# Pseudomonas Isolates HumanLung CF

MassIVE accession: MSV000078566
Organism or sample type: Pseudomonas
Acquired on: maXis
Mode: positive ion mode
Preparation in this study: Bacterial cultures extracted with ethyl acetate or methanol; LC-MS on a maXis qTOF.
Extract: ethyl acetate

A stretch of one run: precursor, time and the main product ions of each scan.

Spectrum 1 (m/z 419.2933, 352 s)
112.046;0.90
135.014;0.76
145.045;0.73
167.139;0.75
199.991;0.88
237.876;0.70
272.056;1.00
287.095;0.95
288.824;0.93
295.941;0.75
301.159;0.68
307.012;0.73
322.068;0.76
351.001;0.73
368.357;0.92
379.914;0.70
384.207;0.71
417.321;0.93

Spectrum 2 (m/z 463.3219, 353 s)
127.044;0.75
143.065;0.84
156.078;0.84
159.970;0.89
173.066;0.80
186.091;0.77
194.026;0.77
213.018;1.00
215.088;0.84
234.985;0.70
241.876;0.87
270.952;0.82
304.126;0.80
330.908;0.84
337.159;0.77
389.165;0.77
400.471;0.77
442.983;0.72

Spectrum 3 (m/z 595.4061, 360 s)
155.070;0.61
178.072;0.62
221.129;0.66
273.124;0.61
292.239;0.77
312.225;0.57
331.175;0.64
347.258;0.55
380.213;0.59
402.983;0.81
406.903;0.57
431.195;0.62
509.277;1.00
510.277;0.59
529.163;0.85
539.323;0.57
540.824;0.72
593.878;0.74

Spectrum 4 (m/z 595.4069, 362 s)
73.024;0.61
182.179;0.62
262.113;0.65
271.148;0.70
280.882;0.82
285.244;0.58
303.148;0.73
350.163;1.00
350.960;0.60
359.031;0.66
359.291;0.68
392.173;0.58
449.265;0.61
536.124;0.61
553.487;0.61
561.294;0.58
568.230;0.61
591.882;0.64

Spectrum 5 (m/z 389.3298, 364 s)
135.118;0.56
149.021;0.47
162.093;0.53
171.135;0.96
199.167;1.00
213.041;0.46
237.891;0.47
260.112;0.54
284.928;0.46
285.150;0.50
289.690;0.46
330.061;0.46
346.220;0.50
349.032;0.55
352.161;0.49
356.772;0.52
371.227;0.49
372.234;0.49

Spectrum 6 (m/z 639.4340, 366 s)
170.090;0.70
199.108;0.77
226.954;0.76
235.116;0.73
260.163;0.69
289.203;0.67
339.222;0.64
350.176;0.69
365.142;0.89
374.862;0.70
433.180;0.73
485.782;0.83
568.472;0.73
609.033;0.69
609.917;0.80
636.457;0.99
637.332;0.77
637.442;1.00

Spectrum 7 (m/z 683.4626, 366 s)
133.985;0.58
147.828;0.45
148.843;0.44
171.137;0.64
199.170;0.60
270.974;0.56
315.132;0.53
323.104;0.49
365.130;0.54
389.313;1.00
391.830;0.55
422.370;0.46
432.199;0.48
443.121;0.60
470.957;0.47
547.480;0.55
595.260;0.45
606.365;0.53

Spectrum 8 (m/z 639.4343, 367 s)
98.913;0.69
135.001;0.66
184.783;0.65
213.123;0.79
214.112;0.82
243.118;0.69
249.978;0.85
311.192;0.65
316.232;0.75
327.284;0.81
350.174;0.74
363.167;0.74
367.003;0.66
381.828;0.69
520.789;0.68
552.107;0.68
619.413;1.00
637.325;0.78

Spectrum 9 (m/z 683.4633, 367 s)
199.170;0.69
207.938;0.69
208.070;0.82
243.121;1.00
256.896;0.84
264.231;0.79
276.932;0.74
293.686;0.67
294.126;0.87
302.172;0.70
348.011;0.69
399.285;1.00
462.797;0.79
580.864;0.64
591.200;0.66
625.946;0.64
649.150;0.64
681.224;0.66

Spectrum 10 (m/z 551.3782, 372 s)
142.927;0.54
170.095;0.53
199.091;0.65
210.156;0.54
222.089;0.64
233.119;0.70
240.136;0.57
265.189;0.54
272.092;0.53
275.123;0.56
297.188;0.53
379.161;1.00
444.957;0.67
452.226;0.67
472.811;0.73
501.840;0.59
514.393;0.67
522.966;0.61

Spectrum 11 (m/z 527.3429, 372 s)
75.974;0.55
133.082;0.52
164.108;0.56
301.132;0.54
303.051;0.61
327.110;0.88
350.249;0.72
357.205;0.56
367.133;0.65
381.249;0.54
397.181;0.54
403.247;0.53
406.385;0.69
411.206;1.00
509.309;0.66
510.325;0.73
512.298;0.97
525.290;0.69

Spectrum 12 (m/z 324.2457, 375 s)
107.964;0.32
137.005;0.31
156.088;0.34
159.068;0.62
168.111;0.30
172.075;0.96
173.011;0.28
183.063;0.39
184.074;1.00
184.926;0.29
185.084;0.50
186.088;0.28
198.091;0.32
210.093;0.37
251.079;0.29
285.277;0.53
288.855;0.29
322.240;0.31
